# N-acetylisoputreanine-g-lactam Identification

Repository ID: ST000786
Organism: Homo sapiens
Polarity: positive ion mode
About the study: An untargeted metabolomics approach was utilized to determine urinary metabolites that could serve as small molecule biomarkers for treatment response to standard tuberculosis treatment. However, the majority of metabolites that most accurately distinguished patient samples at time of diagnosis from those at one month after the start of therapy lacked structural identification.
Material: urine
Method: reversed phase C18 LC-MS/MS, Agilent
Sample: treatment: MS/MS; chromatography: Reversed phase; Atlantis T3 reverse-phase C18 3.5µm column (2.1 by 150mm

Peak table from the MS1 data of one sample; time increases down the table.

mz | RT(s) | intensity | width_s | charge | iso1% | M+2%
136.056 | 419 | 2.7e3 | 12 | - | - | -
139.054 | 419 | 1.8e3 | 3 | - | - | -
183.149 | 420 | 1.9e3 | 17 | - | - | -
111.056 | 420 | 1.8e3 | 17 | - | - | -
133.105 | 421 | 1.5e3 | 13 | - | - | -
152.099 | 422 | 1.7e3 | 5 | - | - | -
139.051 | 422 | 2.0e3 | 32 | - | - | -
130.095 | 423 | 2.1e3 | 7 | - | - | -
219.210 | 423 | 2.0e3 | 35 | - | - | -
131.073 | 423 | 1.3e3 | 21 | - | - | -
195.122 | 424 | 1.4e3 | 13 | - | - | -
158.980 | 424 | 1.4e3 | 9 | - | - | -
153.070 | 426 | 1.7e3 | 29 | - | - | -
105.041 | 426 | 1.9e3 | 24 | - | - | -
176.993 | 427 | 1.3e3 | 13 | - | - | -
181.070 | 429 | 2.0e3 | 33 | - | - | -
113.064 | 429 | 1.5e3 | 5 | - | - | -
144.097 | 429 | 2.0e3 | 10 | - | - | -
110.058 | 430 | 1.9e3 | 7 | - | - | -
138.060 | 430 | 1.5e3 | 17 | - | - | -
102.101 | 431 | 2.3e3 | 4 | - | - | -
152.096 | 431 | 2.2e3 | 10 | - | - | -
87.043 | 431 | 1.5e3 | 9 | - | - | -
130.090 | 431 | 2.6e3 | 7 | - | - | -
116.107 | 432 | 2.0e3 | 7 | - | - | -
143.057 | 434 | 2.4e3 | 19 | - | - | -
129.101 | 434 | 2.1e3 | 8 | - | - | -
133.103 | 434 | 1.7e3 | 15 | - | - | -
189.055 | 434 | 1.4e3 | 3 | - | - | -
158.978 | 434 | 1.3e3 | 5 | - | - | -
130.031 | 435 | 2.5e3 | 10 | - | - | -
131.075 | 435 | 1.5e3 | 5 | - | - | -
102.107 | 436 | 2.4e3 | 7 | - | - | -
146.977 | 436 | 1.4e3 | 42 | - | - | -
87.043 | 436 | 1.3e3 | 7 | - | - | -
219.207 | 437 | 1.7e3 | 7 | 1 | 20 | -
73.065 | 437 | 1.7e3 | 48 | - | - | -
110.043 | 438 | 2.2e3 | 8 | - | - | -
144.096 | 438 | 2.1e3 | 5 | - | - | -
111.058 | 438 | 1.4e3 | 4 | - | - | -
